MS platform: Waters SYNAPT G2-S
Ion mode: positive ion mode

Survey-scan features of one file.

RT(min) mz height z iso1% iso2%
7.53 471.257 4.6e2 - - -
7.53 181.072 4.4e2 - - -
7.53 119.089 3.2e2 - - -
7.61 115.964 2.2e3 - - -
7.61 493.275 1.8e3 - - -
7.61 449.249 1.7e3 - - -
7.61 323.182 1.2e3 - - -
7.61 371.162 9.3e2 - - -
7.61 179.107 6.6e2 - - -
7.61 531.255 3.8e2 - - -
7.61 329.177 2.6e2 - - -
7.61 142.985 2.6e2 - - -
7.61 101.959 2.4e2 - - -
7.67 398.239 2.1e3 - - -
7.67 277.177 7.9e2 - - -
7.67 257.134 4.5e2 - - -
7.67 575.281 2.8e2 - - -
7.67 497.268 2.8e2 - - -
7.67 221.115 2.5e2 - - -
7.73 350.253 2.4e3 1 29 -
7.73 345.204 8.6e2 - - -
7.73 317.134 5.9e2 - - -
7.73 464.281 3.2e2 - - -
7.73 505.274 2.7e2 - - -
7.73 221.150 1.9e2 - - -
7.81 336.250 1.1e3 - - -
7.81 293.171 1.0e3 - - -
7.81 177.127 3.3e2 - - -
7.81 171.120 2.5e2 - - -
7.86 259.166 1.0e3 - - -
7.86 142.990 3.4e2 - - -
7.86 229.067 3.0e2 - - -
7.86 145.954 2.8e2 - - -
7.94 329.208 1.7e3 - - -
7.94 305.210 5.0e2 - - -
7.94 199.180 4.4e2 - - -
7.94 145.104 2.0e2 - - -
7.94 128.957 1.6e2 - - -
8.00 140.992 3.5e2 - - -
8.00 112.967 3.3e2 - - -
8.00 327.193 2.9e2 - - -
8.08 149.059 1.0e3 - - -
8.08 253.141 9.6e2 - - -
8.08 437.345 3.6e2 - - -
8.08 398.243 2.5e2 - - -
8.08 215.889 2.2e2 - - -
8.13 351.213 8.2e2 - - -
8.13 323.161 7.6e2 - - -
8.13 102.954 4.7e2 - - -
8.13 268.299 3.6e2 - - -
8.13 157.085 2.5e2 - - -
8.19 367.244 8.4e2 - - -
8.19 166.085 2.3e2 - - -
8.19 101.509 1.9e2 - - -
8.19 289.217 1.6e2 - - -
8.19 429.247 1.5e2 - - -
8.27 100.510 8.5e2 - - -
8.27 325.196 8.4e2 - - -
8.27 227.126 2.9e2 - - -
8.27 321.237 2.7e2 - - -
8.27 339.178 2.7e2 - - -
8.27 145.100 1.5e2 - - -
8.33 402.357 2.2e3 - - -
8.33 286.310 1.9e3 - - -
8.33 320.255 1.7e3 - - -
8.33 249.182 1.1e3 - - -
8.33 436.344 9.6e2 - - -
8.33 171.149 7.2e2 - - -
8.33 315.192 6.4e2 - - -
8.33 321.202 6.4e2 - - -
8.33 150.103 2.0e2 - - -
8.33 216.923 1.9e2 - - -
8.33 148.111 1.7e2 - - -
8.41 385.177 2.1e3 1 24 -
8.41 746.432 1.7e3 - - -
8.41 243.135 1.4e3 - - -
8.41 304.299 1.0e3 - - -
8.41 445.310 9.4e2 - - -
8.41 284.331 7.5e2 - - -
8.41 401.149 5.0e2 - - -
8.41 257.132 3.0e2 - - -
8.41 479.186 3.0e2 - - -
8.41 337.177 2.1e2 - - -
8.46 326.378 2.2e3 - - -
8.46 680.894 1.5e3 - - -
8.46 636.368 1.2e3 2 81 -
8.54 263.198 1.1e3 - - -
8.54 279.230 7.7e2 - - -
8.54 133.975 4.2e2 - - -
8.54 287.198 2.9e2 - - -
8.54 104.955 1.8e2 - - -
8.54 133.931 1.6e2 - - -
8.60 100.957 2.4e3 - - -
8.60 141.983 2.0e3 - - -
8.60 133.064 1.7e3 - - -
8.60 282.278 1.4e3 - - -
8.60 293.208 8.3e2 - - -
8.60 126.960 7.7e2 - - -
8.60 379.244 4.7e2 - - -
8.60 213.109 3.9e2 - - -
8.60 140.995 3.8e2 - - -
8.60 143.981 3.7e2 - - -
8.66 124.965 1.4e3 - - -
8.66 105.034 5.8e2 - - -
8.66 383.306 5.8e2 - - -
8.66 142.986 4.1e2 - - -
8.66 123.117 3.9e2 - - -
8.66 243.884 2.7e2 - - -
8.66 232.896 1.8e2 - - -
8.74 317.209 2.4e3 - - -
8.74 395.240 2.1e3 - - -
8.74 421.231 2.1e3 - - -
8.74 149.023 2.0e3 - - -
8.74 313.234 1.9e3 - - -
8.74 517.332 1.5e3 - - -
8.74 279.193 1.3e3 - - -
8.74 269.208 1.0e3 - - -
8.74 605.385 6.5e2 - - -
8.74 383.182 6.0e2 - - -
8.74 399.248 5.9e2 - - -
8.79 277.213 2.4e3 - - -
8.79 132.056 3.6e2 - - -
8.87 143.959 5.1e2 - - -
8.87 319.223 4.7e2 - - -
8.87 397.324 2.9e2 - - -
8.93 508.381 8.7e2 - - -
8.93 349.232 7.1e2 - - -
8.93 289.125 2.9e2 - - -
9.01 227.200 8.7e2 - - -
9.01 343.222 5.7e2 - - -
9.07 550.429 1.9e3 - - -
9.07 291.229 1.9e3 - - -
9.07 398.240 3.8e2 - - -
9.07 195.087 3.0e2 - - -
9.13 366.239 2.3e3 - - -
9.13 363.249 1.7e3 - - -
9.13 321.240 7.9e2 - - -
9.13 280.095 3.7e2 - - -
9.13 265.251 3.5e2 - - -
9.13 119.087 2.1e2 - - -
9.21 531.385 9.8e2 - - -
9.21 557.091 8.2e2 1 40 -
9.21 311.219 6.0e2 - - -
9.26 307.224 9.1e2 - - -
9.34 677.476 1.8e3 - - -
9.34 305.245 1.2e3 - - -
9.34 445.292 1.2e3 - - -
9.34 487.357 9.7e2 1 32 -
9.34 467.304 6.1e2 - - -
9.34 357.240 5.5e2 - - -
9.34 536.161 4.3e2 - - -
9.34 325.234 3.6e2 - - -
9.40 622.467 8.5e2 - - -
9.40 558.088 4.8e2 - - -
9.40 153.066 3.3e2 - - -
9.48 403.244 1.3e3 - - -
9.48 282.221 1.1e3 - - -
9.48 236.168 1.1e3 - - -
9.48 220.111 7.9e2 - - -
9.48 313.233 6.9e2 - - -
9.48 445.168 6.8e2 - - -
9.48 319.259 6.7e2 - - -
9.48 207.110 6.3e2 - - -
9.48 289.152 5.4e2 - - -
9.48 187.094 4.5e2 - - -
9.48 164.930 4.5e2 - - -
9.48 305.155 3.5e2 - - -
9.48 338.107 2.6e2 - - -
9.54 735.519 2.0e3 - - -
9.54 187.126 1.4e3 - - -
9.54 351.251 1.4e3 - - -
9.54 427.242 9.6e2 - - -
9.54 664.514 6.6e2 - - -
9.54 350.252 5.7e2 - - -
9.54 595.341 5.7e2 - - -
9.54 289.155 5.7e2 - - -
9.54 313.237 4.0e2 - - -
9.54 150.128 3.8e2 - - -
9.54 104.071 3.8e2 - - -
9.54 415.275 3.4e2 - - -
9.54 388.389 2.8e2 - - -
9.54 279.157 2.4e2 - - -
9.60 371.254 2.0e3 - - -
9.60 200.863 1.5e3 - - -
9.60 339.248 1.5e3 - - -
9.60 663.461 1.2e3 - - -
9.60 114.066 1.1e3 - - -
9.60 216.837 7.6e2 - - -
9.60 166.099 5.9e2 - - -
9.60 284.815 4.8e2 - - -
9.60 128.954 4.5e2 - - -
9.60 235.130 3.7e2 - - -
9.60 786.818 2.7e2 - - -
9.68 443.333 2.3e3 - - -
9.68 337.104 1.5e3 - - -
9.68 138.055 7.7e2 - - -
9.68 425.287 6.6e2 - - -
9.68 495.327 6.4e2 - - -
9.68 285.132 5.8e2 - - -
9.68 242.847 5.4e2 - - -
9.68 279.191 4.1e2 - - -
9.68 139.097 3.4e2 - - -
9.68 120.080 2.9e2 - - -
9.68 236.998 2.7e2 - - -
9.74 171.149 2.0e3 - - -
9.74 369.260 1.7e3 - - -
9.74 230.248 1.4e3 - - -
9.74 301.161 1.1e3 - - -
9.74 382.315 6.6e2 - - -
9.74 427.300 6.2e2 - - -
9.74 193.131 4.2e2 - - -
9.74 335.255 4.2e2 - - -
9.74 290.074 3.5e2 - - -
9.74 181.095 3.2e2 - - -
9.74 368.776 3.1e2 - - -
9.74 164.107 2.8e2 - - -
9.82 668.614 2.3e3 - - -
9.82 341.245 2.2e3 - - -
9.82 343.131 1.6e3 - - -
9.82 609.358 1.6e3 - - -
9.82 383.275 1.2e3 - - -
9.82 158.096 1.1e3 - - -
9.82 353.266 1.0e3 - - -
9.82 252.875 9.9e2 - - -
9.82 262.180 5.8e2 - - -
9.82 136.022 5.8e2 - - -
9.82 343.074 5.8e2 - - -
9.82 313.162 5.4e2 - - -
9.82 229.105 5.0e2 - - -
9.82 318.123 4.6e2 - - -
9.82 185.113 4.4e2 - - -
9.82 455.275 4.2e2 - - -
9.82 180.113 3.9e2 - - -
9.82 399.249 3.7e2 - - -
9.82 533.219 3.5e2 - - -
9.82 456.836 3.2e2 - - -
9.82 181.109 2.5e2 - - -
9.88 327.100 1.9e3 - - -
9.88 677.479 1.7e3 - - -
9.88 250.178 9.8e2 - - -
9.88 268.850 9.6e2 - - -
9.88 379.112 7.8e2 - - -
9.88 437.295 6.2e2 - - -
9.88 239.089 6.1e2 - - -
9.88 151.087 4.9e2 - - -
9.88 229.068 4.9e2 - - -
9.88 185.889 4.7e2 - - -
9.88 401.141 3.9e2 - - -
9.88 167.079 3.8e2 - - -
9.88 258.821 3.8e2 - - -
9.88 277.104 3.6e2 - - -
9.88 359.204 3.3e2 - - -
9.88 152.022 3.2e2 - - -
9.96 429.298 9.4e2 - - -
9.96 336.837 6.3e2 - - -
9.96 320.862 6.3e2 - - -
9.96 359.106 5.8e2 - - -
9.96 218.919 5.4e2 - - -
9.96 498.898 4.9e2 - - -
9.96 165.102 4.2e2 - - -
9.96 139.123 4.1e2 - - -
9.96 608.784 3.9e2 - - -
9.96 442.298 3.6e2 - - -
9.96 251.124 3.4e2 - - -
9.96 284.824 3.4e2 - - -
9.96 467.277 3.3e2 - - -
9.96 172.152 3.3e2 - - -
10.01 171.100 1.5e3 - - -
10.01 405.172 8.8e2 - - -
10.01 310.911 5.7e2 - - -
10.01 137.071 4.0e2 - - -
10.01 190.097 3.8e2 - - -
10.01 720.526 2.5e2 - - -
10.07 199.180 1.3e3 - - -
10.07 331.208 9.4e2 - - -
10.07 176.118 6.2e2 - - -
10.07 427.210 5.0e2 - - -
10.07 489.193 4.1e2 - - -
10.07 703.541 4.0e2 - - -
10.07 329.194 3.7e2 - - -
10.07 257.100 3.1e2 - - -
10.15 301.075 1.9e3 - - -
10.15 377.208 4.4e2 - - -
10.15 430.388 4.2e2 - - -
10.15 179.118 3.7e2 - - -
10.15 126.066 2.7e2 - - -
10.15 172.097 2.6e2 - - -
10.15 719.540 2.4e2 - - -
10.21 252.876 9.6e2 - - -
10.21 294.939 6.7e2 - - -
10.21 287.145 5.1e2 - - -
10.21 347.130 4.5e2 - - -
10.21 438.855 3.8e2 - - -
10.21 388.849 3.4e2 - - -
10.21 152.082 3.4e2 - - -
10.21 846.703 3.1e2 - - -
10.21 259.094 2.7e2 - - -
10.29 565.383 1.8e3 - - -
10.29 427.339 1.8e3 - - -
10.29 383.312 1.4e3 - - -
10.29 226.159 6.4e2 - - -
10.29 719.522 4.1e2 - - -
10.29 399.309 2.6e2 - - -
10.35 261.109 1.5e3 - - -
10.35 201.073 1.4e3 - - -
10.35 255.120 5.6e2 - - -
10.35 770.844 5.6e2 - - -
10.35 302.078 4.7e2 - - -
10.35 787.581 3.6e2 - - -
10.35 274.096 3.3e2 - - -
10.35 362.150 3.1e2 - - -
10.35 789.633 2.7e2 - - -
10.43 315.177 1.2e3 - - -
10.43 349.270 8.5e2 - - -
10.43 650.847 8.3e2 - - -
10.43 283.226 5.1e2 - - -
10.43 161.107 3.7e2 - - -
10.43 533.219 3.6e2 - - -
10.43 126.078 3.5e2 - - -
10.43 624.843 3.3e2 - - -
10.43 261.145 3.2e2 - - -
10.43 404.824 3.0e2 - - -
10.43 312.362 2.8e2 - - -
10.43 377.180 2.4e2 - - -
10.48 779.148 8.5e2 - - -
10.48 135.003 7.3e2 - - -
10.48 285.202 6.9e2 - - -
10.48 230.146 6.5e2 - - -
10.48 593.344 5.7e2 - - -
10.48 472.811 3.8e2 - - -
10.48 308.207 3.7e2 - - -
10.48 250.869 3.5e2 - - -
10.48 817.664 3.5e2 - - -
10.48 167.118 3.1e2 - - -
10.48 175.097 2.5e2 - - -
10.54 185.115 6.9e2 - - -
10.54 245.136 5.9e2 - - -
10.54 758.216 5.4e2 - - -
10.54 760.216 4.4e2 - - -
10.54 398.240 4.4e2 - - -
10.54 259.151 4.0e2 - - -
10.54 187.144 2.6e2 - - -
10.54 456.837 2.5e2 - - -
10.54 803.651 2.5e2 - - -
10.62 780.148 7.1e2 - - -
10.62 781.146 6.0e2 - - -
10.62 164.144 4.7e2 - - -
10.62 232.170 3.9e2 - - -
10.62 838.837 2.7e2 - - -
10.62 579.261 2.6e2 - - -
10.68 397.327 2.3e3 - - -
10.68 304.299 5.8e2 - - -
10.68 157.083 5.7e2 - - -
10.68 268.852 5.7e2 - - -
10.68 164.118 5.0e2 - - -
10.68 449.197 4.8e2 - - -
10.68 370.868 4.8e2 - - -
10.68 845.695 4.7e2 - - -
10.68 241.177 4.5e2 - - -
10.68 758.227 3.2e2 - - -
10.68 789.594 3.2e2 - - -
10.68 610.189 3.2e2 - - -
10.68 262.112 3.1e2 - - -
10.68 203.129 2.4e2 - - -
10.76 610.183 6.4e2 - - -
10.76 759.221 5.7e2 - - -
10.76 259.115 5.4e2 - - -
10.76 329.191 4.7e2 - - -
10.76 359.204 4.2e2 - - -
10.76 770.853 4.2e2 - - -
10.76 175.123 4.2e2 - - -
10.76 128.954 3.5e2 - - -
10.76 317.137 2.4e2 - - -
10.82 233.078 9.7e2 - - -
10.82 187.095 8.4e2 - - -
10.82 174.082 6.8e2 - - -
10.82 289.068 5.5e2 - - -
10.82 301.137 5.3e2 - - -
10.82 702.858 5.2e2 - - -
10.82 305.157 4.5e2 - - -
10.82 402.357 4.2e2 - - -
10.82 293.171 3.8e2 - - -
10.82 151.098 3.3e2 - - -
10.90 332.330 1.4e3 - - -
10.90 218.108 1.0e3 - - -
10.90 582.860 9.6e2 - - -
10.90 734.800 6.7e2 - - -
10.90 771.613 5.2e2 - - -
10.90 357.149 3.7e2 - - -
10.90 194.128 3.5e2 - - -
10.90 557.093 3.4e2 - - -
10.90 631.106 3.2e2 - - -
10.90 165.139 3.1e2 - - -
10.90 705.511 3.0e2 - - -
10.90 191.118 2.9e2 - - -
10.90 181.115 2.6e2 - - -
10.90 780.153 2.5e2 - - -
10.95 361.146 1.5e3 - - -
10.95 289.156 5.5e2 - - -
10.95 787.587 4.3e2 - - -
